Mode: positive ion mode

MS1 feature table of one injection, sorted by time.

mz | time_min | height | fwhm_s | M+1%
844.052 | 3.83 | 1.2e4 | 2 | -
844.459 | 3.83 | 1.2e4 | 3 | -
843.852 | 3.83 | 4.6e3 | 2 | 79
851.843 | 3.83 | 4.5e3 | 3 | -
844.449 | 3.83 | 1.3e4 | 2 | -
759.570 | 3.83 | 9.6e3 | 25 | -
676.796 | 3.83 | 5.4e3 | 2 | -
315.178 | 3.83 | 4.8e3 | 3 | -
255.945 | 3.84 | 1.3e4 | 8 | -
398.762 | 3.84 | 8.6e3 | 23 | 45
783.571 | 3.85 | 3.5e3 | 5 | -
758.567 | 3.85 | 2.1e4 | 25 | -
808.580 | 3.85 | 3.5e3 | 2 | -
361.198 | 3.86 | 4.6e3 | 2 | -
810.592 | 3.86 | 4.5e3 | 3 | -
301.077 | 3.86 | 3.7e3 | 22 | -
866.869 | 3.86 | 1.5e4 | 2 | -
867.067 | 3.86 | 1.2e4 | 2 | -
866.668 | 3.86 | 1.2e4 | 2 | -
867.269 | 3.86 | 8.9e3 | 2 | -
866.463 | 3.86 | 5.5e3 | 2 | 76
218.977 | 3.86 | 4.1e3 | 5 | -
734.556 | 3.86 | 3.8e3 | 3 | -
784.580 | 3.87 | 8.6e3 | 18 | -
257.975 | 3.87 | 4.4e3 | 5 | -
810.607 | 3.88 | 3.7e3 | 4 | -
715.061 | 3.89 | 3.6e3 | 3 | -
399.769 | 3.90 | 1.2e4 | 24 | -
768.557 | 3.91 | 4.8e3 | 4 | -
734.581 | 3.91 | 4.4e3 | 3 | -
478.327 | 3.91 | 6.5e3 | 28 | -
399.265 | 3.91 | 3.6e3 | 6 | -
301.072 | 3.92 | 3.6e3 | 4 | -
787.599 | 3.93 | 7.1e3 | 17 | -
399.260 | 3.93 | 3.8e3 | 2 | -
787.609 | 3.94 | 5.7e3 | 2 | -
788.621 | 3.94 | 5.2e3 | 6 | -
703.574 | 3.94 | 6.5e3 | 8 | -
889.375 | 3.95 | 4.1e3 | 3 | -
806.572 | 3.95 | 3.7e3 | 2 | -
734.566 | 3.95 | 4.6e3 | 6 | -
782.564 | 3.96 | 1.4e4 | 16 | -
780.551 | 3.96 | 8.4e3 | 16 | 54
400.270 | 3.96 | 5.7e3 | 18 | -
783.568 | 3.97 | 6.3e3 | 10 | -
841.562 | 3.97 | 6.2e3 | 3 | -
752.559 | 3.97 | 4.5e3 | 7 | -
742.662 | 3.97 | 3.9e3 | 2 | -
810.594 | 3.98 | 6.1e3 | 6 | -
841.285 | 3.98 | 8.4e3 | 4 | -
688.551 | 3.98 | 7.7e3 | 3 | -
750.534 | 3.98 | 3.5e3 | 6 | -
360.128 | 3.99 | 5.4e3 | 2 | -
255.945 | 4.00 | 1.2e4 | 3 | -
786.598 | 4.00 | 1.3e4 | 23 | -
724.520 | 4.00 | 4.8e3 | 7 | -
762.598 | 4.00 | 4.3e3 | 9 | -
890.542 | 4.01 | 4.5e3 | 3 | -
316.055 | 4.01 | 1.8e4 | 2 | -
188.919 | 4.01 | 1.6e4 | 2 | -
231.907 | 4.01 | 9.2e3 | 27 | -
721.290 | 4.02 | 7.2e3 | 3 | -
683.185 | 4.03 | 4.3e3 | 2 | -
218.974 | 4.03 | 3.5e3 | 7 | -
567.762 | 4.03 | 6.3e3 | 2 | -
808.576 | 4.03 | 5.6e3 | 10 | -
568.959 | 4.03 | 5.4e3 | 2 | -
768.550 | 4.03 | 4.9e3 | 6 | -
567.564 | 4.03 | 4.3e3 | 2 | -
257.979 | 4.03 | 3.8e3 | 7 | -
744.558 | 4.03 | 3.7e3 | 7 | -
706.179 | 4.03 | 3.5e3 | 2 | -
568.754 | 4.04 | 8.0e3 | 2 | -
576.778 | 4.04 | 6.7e3 | 2 | -
934.249 | 4.04 | 4.8e3 | 4 | -
706.430 | 4.04 | 4.7e3 | 2 | -
569.544 | 4.04 | 4.0e3 | 1 | -
774.767 | 4.04 | 3.8e3 | 5 | -
255.942 | 4.04 | 1.0e4 | 3 | -
577.562 | 4.04 | 1.0e4 | 3 | -
577.360 | 4.04 | 7.5e3 | 2 | -
578.351 | 4.04 | 5.0e3 | 1 | -
715.957 | 4.04 | 4.9e3 | 1 | 84
576.368 | 4.04 | 4.6e3 | 1 | -
578.755 | 4.04 | 4.4e3 | 2 | -
725.548 | 4.04 | 3.5e3 | 4 | -
586.361 | 4.05 | 1.2e4 | 2 | -
586.569 | 4.05 | 8.3e3 | 2 | -
577.762 | 4.05 | 7.3e3 | 2 | -
585.171 | 4.05 | 6.5e3 | 2 | -
585.576 | 4.05 | 6.2e3 | 2 | -
728.449 | 4.05 | 5.7e3 | 2 | -
728.197 | 4.05 | 5.2e3 | 2 | -
412.776 | 4.05 | 4.5e3 | 22 | -
595.170 | 4.05 | 1.3e4 | 2 | 60
595.367 | 4.05 | 1.1e4 | 2 | -
585.372 | 4.05 | 9.5e3 | 2 | -
586.165 | 4.05 | 7.8e3 | 2 | -
727.213 | 4.05 | 7.4e3 | 2 | -
587.154 | 4.05 | 6.0e3 | 2 | -
737.970 | 4.05 | 5.6e3 | 3 | 120
586.766 | 4.05 | 5.3e3 | 1 | -
978.603 | 4.05 | 3.8e3 | 2 | -
594.968 | 4.06 | 9.4e3 | 2 | -
593.978 | 4.06 | 6.9e3 | 2 | -
738.215 | 4.06 | 6.8e3 | 2 | -
739.453 | 4.06 | 6.6e3 | 2 | -
595.572 | 4.06 | 6.5e3 | 2 | -
596.359 | 4.06 | 6.4e3 | 2 | -
739.706 | 4.06 | 5.0e3 | 2 | -
594.575 | 4.06 | 4.1e3 | 2 | -
602.983 | 4.06 | 1.5e4 | 2 | -
604.175 | 4.06 | 1.3e4 | 2 | -
603.775 | 4.06 | 1.2e4 | 2 | -
603.185 | 4.06 | 1.1e4 | 2 | -
594.175 | 4.06 | 1.1e4 | 2 | -
594.377 | 4.06 | 8.5e3 | 2 | -
750.709 | 4.06 | 6.9e3 | 2 | -
604.375 | 4.06 | 6.6e3 | 2 | -
603.383 | 4.06 | 6.2e3 | 2 | -
595.963 | 4.06 | 5.9e3 | 2 | -
992.948 | 4.06 | 5.4e3 | 1 | -
748.968 | 4.06 | 5.2e3 | 2 | 146
749.727 | 4.06 | 4.0e3 | 2 | -
603.975 | 4.07 | 1.6e4 | 2 | -
612.981 | 4.07 | 1.4e4 | 2 | -
611.990 | 4.07 | 1.3e4 | 2 | -
604.969 | 4.07 | 9.3e3 | 2 | -
602.781 | 4.07 | 8.1e3 | 2 | -
749.214 | 4.07 | 7.9e3 | 2 | -
761.713 | 4.07 | 7.4e3 | 2 | -
750.458 | 4.07 | 7.1e3 | 2 | -
612.191 | 4.07 | 6.3e3 | 2 | -
513.655 | 4.07 | 3.6e3 | 1 | -
612.778 | 4.07 | 1.9e4 | 2 | -
611.786 | 4.07 | 1.5e4 | 3 | -
612.577 | 4.07 | 1.2e4 | 3 | -
613.772 | 4.07 | 1.2e4 | 2 | -
613.975 | 4.07 | 9.4e3 | 1 | -
760.223 | 4.07 | 8.8e3 | 2 | 74
613.571 | 4.07 | 8.0e3 | 2 | -
759.971 | 4.07 | 6.6e3 | 2 | -
613.178 | 4.07 | 6.4e3 | 2 | -
514.648 | 4.07 | 3.9e3 | 1 | -
621.583 | 4.08 | 2.0e4 | 3 | -
620.594 | 4.08 | 2.0e4 | 2 | -
621.787 | 4.08 | 1.7e4 | 2 | -
620.796 | 4.08 | 1.6e4 | 2 | -
621.386 | 4.08 | 1.4e4 | 2 | -
622.377 | 4.08 | 9.8e3 | 2 | -
622.777 | 4.08 | 9.7e3 | 2 | -
771.232 | 4.08 | 9.2e3 | 2 | 58
772.473 | 4.08 | 9.2e3 | 2 | -
621.986 | 4.08 | 8.8e3 | 2 | -
771.488 | 4.08 | 8.1e3 | 2 | -
521.818 | 4.08 | 5.7e3 | 2 | -
521.158 | 4.08 | 5.0e3 | 1 | -
518.155 | 4.08 | 3.9e3 | 1 | -
630.594 | 4.08 | 2.0e4 | 2 | -
629.403 | 4.08 | 1.9e4 | 2 | -
630.191 | 4.08 | 1.7e4 | 2 | -
629.601 | 4.08 | 1.6e4 | 2 | -
631.385 | 4.08 | 1.4e4 | 2 | -
631.581 | 4.08 | 1.2e4 | 2 | -
782.242 | 4.08 | 1.0e4 | 2 | 62
631.184 | 4.08 | 1.0e4 | 3 | -
528.162 | 4.08 | 7.2e3 | 2 | 100
772.222 | 4.08 | 5.8e3 | 3 | 140
528.666 | 4.08 | 4.3e3 | 1 | -
627.184 | 4.08 | 3.6e3 | 1 | -
630.389 | 4.09 | 2.1e4 | 2 | -
639.597 | 4.09 | 1.3e4 | 2 | -
629.198 | 4.09 | 1.3e4 | 2 | -
638.606 | 4.09 | 1.1e4 | 2 | -
640.393 | 4.09 | 1.1e4 | 2 | -
793.246 | 4.09 | 1.1e4 | 2 | -
630.788 | 4.09 | 1.1e4 | 2 | -
639.991 | 4.09 | 1.1e4 | 2 | -
528.330 | 4.09 | 9.1e3 | 2 | -
529.158 | 4.09 | 8.3e3 | 2 | -
794.224 | 4.09 | 7.3e3 | 3 | 110
532.826 | 4.09 | 7.1e3 | 1 | -
528.988 | 4.09 | 6.5e3 | 2 | 91
626.982 | 4.09 | 5.7e3 | 1 | -
639.194 | 4.09 | 2.3e4 | 2 | -
638.204 | 4.09 | 2.3e4 | 2 | -
639.399 | 4.09 | 1.9e4 | 2 | -
638.406 | 4.09 | 1.9e4 | 2 | -
638.997 | 4.09 | 1.7e4 | 2 | -
535.664 | 4.09 | 1.5e4 | 2 | -
536.498 | 4.09 | 1.2e4 | 2 | -
638.004 | 4.09 | 1.1e4 | 2 | -
794.481 | 4.09 | 1.1e4 | 3 | -
536.661 | 4.09 | 9.4e3 | 2 | -
805.740 | 4.09 | 9.2e3 | 2 | -
535.836 | 4.09 | 9.0e3 | 2 | -
803.999 | 4.09 | 7.3e3 | 2 | 158
792.998 | 4.09 | 6.2e3 | 2 | -
643.600 | 4.09 | 5.7e3 | 2 | -
810.594 | 4.09 | 5.3e3 | 11 | -
